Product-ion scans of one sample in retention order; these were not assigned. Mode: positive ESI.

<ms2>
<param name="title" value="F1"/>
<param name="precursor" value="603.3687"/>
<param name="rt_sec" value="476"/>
<Mz>165.066 171.076 181.070 195.083 199.105 227.157 240.119 243.132 253.120 283.170</Mz>
<int>120 78 76 78 96 72 110 48 84 999</int>
</ms2>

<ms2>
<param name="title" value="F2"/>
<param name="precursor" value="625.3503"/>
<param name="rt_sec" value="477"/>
<Mz>305.167 309.212 313.168 340.157 341.170 343.190 597.376 625.351</Mz>
<int>94 81 116 74 275 315 66 999</int>
</ms2>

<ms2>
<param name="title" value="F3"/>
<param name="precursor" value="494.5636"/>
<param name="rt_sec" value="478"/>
<Mz>356.229 494.561</Mz>
<int>53 999</int>
</ms2>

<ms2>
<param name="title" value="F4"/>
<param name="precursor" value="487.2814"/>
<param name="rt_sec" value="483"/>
<Mz>93.067 307.163 352.177 353.169 354.165 368.257 371.185 371.273 487.284</Mz>
<int>106 147 81 999 40 72 43 54 490</int>
</ms2>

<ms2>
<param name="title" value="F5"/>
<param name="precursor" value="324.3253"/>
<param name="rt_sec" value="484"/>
<Mz>95.086 137.128 241.235 307.258 324.328</Mz>
<int>45 160 97 267 999</int>
</ms2>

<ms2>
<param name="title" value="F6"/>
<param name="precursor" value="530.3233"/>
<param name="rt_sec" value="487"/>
<Mz>240.144 307.159 353.171 353.234 371.185 489.297 507.299</Mz>
<int>47 73 999 24 108 275 21</int>
</ms2>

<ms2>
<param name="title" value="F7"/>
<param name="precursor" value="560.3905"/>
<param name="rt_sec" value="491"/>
<Mz>558.893 560.390 560.647</Mz>
<int>104 999 109</int>
</ms2>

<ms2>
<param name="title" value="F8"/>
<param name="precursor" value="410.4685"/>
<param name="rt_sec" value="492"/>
<Mz>316.668 407.394 410.471</Mz>
<int>102 57 999</int>
</ms2>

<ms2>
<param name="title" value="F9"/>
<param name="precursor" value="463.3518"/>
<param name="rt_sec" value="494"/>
<Mz>392.777 408.241 457.468 463.353</Mz>
<int>205 143 54 999</int>
</ms2>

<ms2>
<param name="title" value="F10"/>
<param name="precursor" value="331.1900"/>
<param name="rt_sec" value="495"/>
<Mz>121.113 165.090 168.098 169.066 173.063 173.091 175.072 183.081 187.075 191.109 197.132 199.107 200.085 207.102 211.118 215.104 217.120 229.125 231.141 241.120 243.135 245.150 267.169 269.201 269.991 271.131 271.178 275.127 284.900 285.188 285.246 288.286 289.142 295.172 303.191 331.185</Mz>
<int>55 100 63 52 158 42 101 45 46 137 44 56 42 46 44 203 114 163 80 93 157 76 290 62 46 88 56 44 46 999 47 44 66 41 189 507</int>
</ms2>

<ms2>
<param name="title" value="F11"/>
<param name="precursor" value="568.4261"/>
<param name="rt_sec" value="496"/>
<Mz>119.086 133.102 134.090 158.074 159.120 168.083 171.119 177.079 177.129 183.116 185.128 186.139 187.144 193.156 196.120 199.149 205.155 207.114 209.130 211.147 219.171 221.126 230.178 253.206 259.194 286.234 289.195 301.197 321.219 338.262 429.301 430.324 476.371 517.377 550.413 568.426</Mz>
<int>98 73 29 27 50 31 74 28 29 73 38 36 33 64 47 27 29 30 36 35 28 39 31 31 28 27 50 29 28 145 30 71 340 28 34 999</int>
</ms2>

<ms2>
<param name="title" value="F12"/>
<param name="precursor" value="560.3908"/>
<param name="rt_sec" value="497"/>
<Mz>190.117 236.123 254.140 336.154 448.264 500.376 506.689 560.384</Mz>
<int>112 286 98 98 78 313 35 999</int>
</ms2>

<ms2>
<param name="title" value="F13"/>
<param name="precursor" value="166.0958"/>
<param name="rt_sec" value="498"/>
<Mz>84.042 124.087 125.072 149.082 153.969 166.096</Mz>
<int>111 527 222 51 11 999</int>
</ms2>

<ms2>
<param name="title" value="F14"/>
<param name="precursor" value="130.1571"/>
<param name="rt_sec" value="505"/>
<Mz>85.040 130.159</Mz>
<int>131 999</int>
</ms2>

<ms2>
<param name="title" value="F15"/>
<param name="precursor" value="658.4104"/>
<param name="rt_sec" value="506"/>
<Mz>169.100 213.058 213.087 215.112 226.062 238.154 259.130 260.101 269.146 273.195 283.169 284.183 285.186 286.187 301.183 329.167 341.177 613.361 658.405</Mz>
<int>153 147 106 136 159 128 92 86 184 100 211 75 999 111 122 117 281 128 977</int>
</ms2>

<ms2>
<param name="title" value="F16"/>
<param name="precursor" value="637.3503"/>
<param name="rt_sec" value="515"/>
<Mz>307.167 308.176 325.176 350.423 353.172 439.411 577.479 637.353</Mz>
<int>647 36 32 40 259 26 33 999</int>
</ms2>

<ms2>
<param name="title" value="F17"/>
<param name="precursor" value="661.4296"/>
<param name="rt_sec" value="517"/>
<Mz>125.118 215.106 243.144 267.170 268.174 271.194 284.178 285.180 286.182 344.191 570.300 570.366 570.429 616.382 619.916 661.422</Mz>
<int>137 124 82 112 139 132 385 388 296 152 132 174 142 72 37 999</int>
</ms2>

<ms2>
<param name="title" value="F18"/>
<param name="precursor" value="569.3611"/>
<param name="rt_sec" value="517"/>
<Mz>175.069 185.090 193.047 195.105 199.107 201.093 224.111 227.109 227.136 228.112 243.172 270.167 279.939 282.908 283.168 283.242 284.813 284.874 285.183 285.211 286.190 287.190 288.057 351.223 569.365</Mz>
<int>73 213 79 207 90 60 158 96 28 201 109 81 96 107 613 36 45 41 999 237 96 113 30 113 233</int>
</ms2>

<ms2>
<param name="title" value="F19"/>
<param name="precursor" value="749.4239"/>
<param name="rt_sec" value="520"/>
<Mz>102.050 149.058 163.120 205.118 267.124 365.192 415.171 415.252 416.188 471.233 472.245 527.301 563.234 563.300 564.225 581.228 582.240 583.886 584.506 619.297 620.277 637.280 675.367</Mz>
<int>166 129 122 217 94 145 710 135 69 751 273 999 292 35 160 82 179 53 28 138 163 63 35</int>
</ms2>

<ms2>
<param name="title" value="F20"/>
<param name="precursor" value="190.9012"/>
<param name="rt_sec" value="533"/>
<Mz>136.099 149.083 174.098 183.097</Mz>
<int>799 825 999 626</int>
</ms2>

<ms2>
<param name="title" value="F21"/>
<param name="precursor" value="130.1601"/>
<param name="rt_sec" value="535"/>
<Mz>85.039 88.047 97.023 115.139 116.902 130.158</Mz>
<int>108 44 44 49 41 999</int>
</ms2>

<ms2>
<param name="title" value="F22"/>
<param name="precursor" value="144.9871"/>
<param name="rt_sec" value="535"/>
<Mz>85.040 97.991 103.956 121.966 131.961</Mz>
<int>31 27 69 999 252</int>
</ms2>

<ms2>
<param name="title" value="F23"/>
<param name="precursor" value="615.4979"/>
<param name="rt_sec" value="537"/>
<Mz>202.168 259.198 283.788 349.314 383.383 475.377 541.454 615.505</Mz>
<int>182 164 94 70 42 125 82 999</int>
</ms2>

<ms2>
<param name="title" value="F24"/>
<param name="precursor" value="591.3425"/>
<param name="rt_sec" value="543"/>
<Mz>306.158 307.167 307.816 325.176</Mz>
<int>169 999 41 156</int>
</ms2>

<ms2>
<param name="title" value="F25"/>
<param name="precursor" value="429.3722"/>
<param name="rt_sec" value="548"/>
<Mz>159.083 163.113 165.094 175.106 177.085 187.111 191.103 191.138 205.125 219.149 262.186 414.346 429.378</Mz>
<int>170 126 145 170 128 95 106 128 117 176 167 47 999</int>
</ms2>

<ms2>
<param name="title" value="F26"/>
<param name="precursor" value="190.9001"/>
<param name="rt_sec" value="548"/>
<Mz>134.063 176.110</Mz>
<int>540 999</int>
</ms2>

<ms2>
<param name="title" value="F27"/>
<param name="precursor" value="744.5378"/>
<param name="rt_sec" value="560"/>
<Mz>244.131 262.137 306.171 308.143 729.983 744.531</Mz>
<int>140 122 75 75 75 999</int>
</ms2>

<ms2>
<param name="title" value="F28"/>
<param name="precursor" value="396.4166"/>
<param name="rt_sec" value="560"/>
<Mz>101.070 160.966 210.074 212.072 356.165 396.418</Mz>
<int>66 28 121 85 71 999</int>
</ms2>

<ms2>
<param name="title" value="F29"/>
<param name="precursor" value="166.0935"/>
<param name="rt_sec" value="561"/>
<Mz>107.054 124.086 125.075 125.105 149.070 149.092 166.097</Mz>
<int>24 501 149 40 29 38 999</int>
</ms2>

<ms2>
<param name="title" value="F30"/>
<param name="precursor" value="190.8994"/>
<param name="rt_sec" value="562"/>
<Mz>123.094 163.089 190.898</Mz>
<int>999 859 939</int>
</ms2>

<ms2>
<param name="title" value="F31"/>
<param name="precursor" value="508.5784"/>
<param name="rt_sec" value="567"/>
<Mz>270.310 508.574</Mz>
<int>128 999</int>
</ms2>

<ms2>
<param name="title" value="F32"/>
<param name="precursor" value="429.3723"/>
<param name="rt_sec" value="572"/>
<Mz>109.100 139.078 149.095 163.112 164.081 165.088 165.111 176.091 189.126 191.157 205.121 219.133 258.197 289.198 343.656 411.372 429.367</Mz>
<int>131 126 162 208 174 273 29 138 77 157 116 135 97 36 99 70 999</int>
</ms2>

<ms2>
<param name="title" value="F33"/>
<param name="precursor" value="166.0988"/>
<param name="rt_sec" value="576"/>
<Mz>76.966 82.109 124.086 125.078 144.119 148.086 148.103 149.090 166.096</Mz>
<int>58 40 931 59 46 52 48 77 999</int>
</ms2>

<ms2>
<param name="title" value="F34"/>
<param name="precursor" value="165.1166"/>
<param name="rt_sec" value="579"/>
<Mz>70.964 106.067 124.089 148.089</Mz>
<int>731 946 999 839</int>
</ms2>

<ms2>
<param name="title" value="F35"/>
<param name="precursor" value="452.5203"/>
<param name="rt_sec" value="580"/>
<Mz>452.522 452.950</Mz>
<int>999 54</int>
</ms2>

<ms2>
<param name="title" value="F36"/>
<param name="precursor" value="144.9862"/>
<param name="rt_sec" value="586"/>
<Mz>85.071 103.955 121.965 131.959</Mz>
<int>29 153 999 300</int>
</ms2>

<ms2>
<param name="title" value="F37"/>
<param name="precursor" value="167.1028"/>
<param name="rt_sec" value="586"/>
<Mz>97.071 124.086 125.087</Mz>
<int>288 422 999</int>
</ms2>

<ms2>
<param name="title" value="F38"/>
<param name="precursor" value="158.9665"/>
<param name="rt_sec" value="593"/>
<Mz>90.973 92.125 99.091</Mz>
<int>999 123 808</int>
</ms2>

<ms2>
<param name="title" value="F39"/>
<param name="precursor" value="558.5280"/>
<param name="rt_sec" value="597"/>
<Mz>98.068 105.849 106.065 119.783</Mz>
<int>58 50 999 84</int>
</ms2>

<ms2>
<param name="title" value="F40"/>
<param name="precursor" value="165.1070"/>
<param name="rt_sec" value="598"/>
<Mz>107.057 108.082 124.089 148.087</Mz>
<int>223 335 813 999</int>
</ms2>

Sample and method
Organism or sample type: Rosmarinus officinalis
Mass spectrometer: Maxis II qTOF
Sample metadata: setting: plant zone 2; material: stem; method: Maxis II qTOF
Data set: Rosmarinus officinalis - Rosemary plant - 3D molecular cartography
MassIVE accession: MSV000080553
